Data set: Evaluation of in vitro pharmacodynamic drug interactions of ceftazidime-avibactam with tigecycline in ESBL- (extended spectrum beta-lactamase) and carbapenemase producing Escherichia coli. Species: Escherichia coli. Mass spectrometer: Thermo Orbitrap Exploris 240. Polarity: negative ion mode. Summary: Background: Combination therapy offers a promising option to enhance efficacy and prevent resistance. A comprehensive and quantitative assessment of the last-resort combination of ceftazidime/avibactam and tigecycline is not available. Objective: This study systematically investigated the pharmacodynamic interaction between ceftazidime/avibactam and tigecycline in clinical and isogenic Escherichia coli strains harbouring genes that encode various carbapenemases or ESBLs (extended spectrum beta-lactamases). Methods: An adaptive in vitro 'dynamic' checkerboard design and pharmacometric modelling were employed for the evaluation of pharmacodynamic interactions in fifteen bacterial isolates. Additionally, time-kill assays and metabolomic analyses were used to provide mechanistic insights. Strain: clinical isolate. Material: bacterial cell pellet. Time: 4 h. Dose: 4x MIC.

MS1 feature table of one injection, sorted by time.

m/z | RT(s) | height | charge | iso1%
65.0146 | 281 | 4.7e5 | - | -
107.0365 | 281 | 1.1e5 | - | -
194.9740 | 281 | 1.1e5 | - | -
73.0296 | 282 | 1.1e6 | - | -
184.9190 | 282 | 8.0e4 | - | -
179.0383 | 283 | 1.2e5 | - | -
170.8335 | 284 | 1.5e6 | - | -
176.8264 | 284 | 9.5e4 | - | -
61.0182 | 284 | 2.1e6 | - | -
136.8634 | 284 | 5.0e5 | - | -
268.1781 | 284 | 1.5e5 | 1 | 19
132.8680 | 285 | 2.1e6 | - | -
115.0402 | 285 | 3.8e5 | 1 | 7
65.0146 | 286 | 2.9e5 | - | -
174.8274 | 286 | 1.2e5 | - | -
73.0296 | 287 | 1.0e6 | - | -
132.8680 | 288 | 2.1e6 | - | -
132.8680 | 289 | 2.3e6 | - | -
180.9238 | 289 | 4.7e5 | - | -
130.0875 | 289 | 3.7e5 | - | -
169.0888 | 289 | 2.5e5 | - | -
245.8452 | 289 | 1.7e5 | - | -
138.8603 | 289 | 1.2e5 | - | -
136.8634 | 290 | 5.7e5 | - | -
61.0182 | 292 | 2.0e6 | - | -
106.0412 | 292 | 4.9e5 | - | -
65.0146 | 292 | 2.9e5 | - | -
169.0887 | 293 | 7.9e5 | - | -
150.0424 | 293 | 1.7e5 | - | -
61.9877 | 294 | 1.4e5 | - | -
355.1881 | 294 | 1.1e5 | - | -
73.0296 | 295 | 8.5e5 | - | -
153.0655 | 296 | 1.2e6 | - | -
170.0868 | 296 | 3.4e5 | - | -
170.1217 | 296 | 1.9e5 | - | -
170.0608 | 296 | 1.7e5 | - | -
241.1196 | 296 | 1.7e5 | - | -
132.8680 | 297 | 2.2e6 | - | -
61.0182 | 297 | 2.1e6 | - | -
136.8634 | 297 | 5.9e5 | - | -
255.0696 | 297 | 3.7e5 | - | -
356.1722 | 297 | 3.3e5 | - | -
271.0435 | 297 | 8.4e4 | - | -
141.0171 | 297 | 1.4e6 | - | -
134.8652 | 297 | 1.2e6 | - | -
363.1736 | 297 | 5.2e5 | 1 | 7
376.1536 | 297 | 2.5e5 | - | -
344.0576 | 297 | 2.1e5 | 1 | 13
309.9515 | 297 | 1.5e5 | - | -
439.0816 | 297 | 1.2e5 | - | -
299.9357 | 297 | 1.1e5 | - | -
308.1269 | 297 | 9.9e4 | - | -
246.0750 | 297 | 9.2e4 | - | -
171.1028 | 297 | 8.6e4 | - | -
146.9662 | 298 | 2.3e6 | - | -
169.0887 | 298 | 1.6e6 | - | -
379.1475 | 298 | 2.9e5 | 1 | 7
346.0273 | 298 | 2.1e5 | - | -
235.9538 | 298 | 1.1e5 | - | -
441.0787 | 298 | 8.4e4 | - | -
461.1504 | 298 | 7.9e4 | - | -
303.9589 | 299 | 6.9e5 | - | -
357.1534 | 299 | 1.3e5 | - | -
297.9387 | 299 | 8.4e4 | - | -
445.1766 | 299 | 8.1e4 | - | -
357.1755 | 299 | 8.0e4 | - | -
305.9559 | 299 | 7.6e5 | - | -
252.0951 | 299 | 6.1e5 | 1 | 6
307.9536 | 299 | 4.0e5 | - | -
268.0690 | 299 | 2.9e5 | - | -
171.0891 | 299 | 1.7e5 | - | -
312.1038 | 299 | 1.1e5 | - | -
278.0007 | 299 | 1.1e5 | - | -
238.0795 | 299 | 9.2e4 | - | -
228.0507 | 299 | 8.8e4 | - | -
267.9905 | 299 | 7.9e4 | - | -
648.3389 | 300 | 1.7e5 | - | -
330.9780 | 300 | 1.2e5 | - | -
332.9750 | 300 | 1.2e5 | - | -
254.0705 | 300 | 1.0e5 | - | -
388.0744 | 300 | 8.8e4 | - | -
170.0827 | 300 | 8.4e4 | - | -
170.0608 | 301 | 1.2e5 | - | -
146.9661 | 301 | 2.3e6 | - | -
106.0412 | 301 | 6.0e5 | - | -
170.8334 | 302 | 6.8e5 | - | -
227.1040 | 302 | 4.2e5 | 1 | 14
290.0996 | 302 | 1.4e5 | 1 | 17
141.0171 | 304 | 1.6e6 | - | -
170.8334 | 304 | 9.0e5 | - | -
61.0181 | 305 | 2.1e6 | - | -
73.0296 | 306 | 7.0e5 | - | -
132.8680 | 306 | 1.9e6 | - | -
243.0624 | 308 | 2.4e5 | 1 | 11
73.0296 | 309 | 6.6e5 | - | -
170.8334 | 310 | 1.2e6 | - | -
136.8634 | 310 | 4.9e5 | - | -
106.0412 | 311 | 6.8e5 | - | -
179.0384 | 311 | 1.3e5 | - | -
61.0183 | 311 | 2.1e6 | - | -
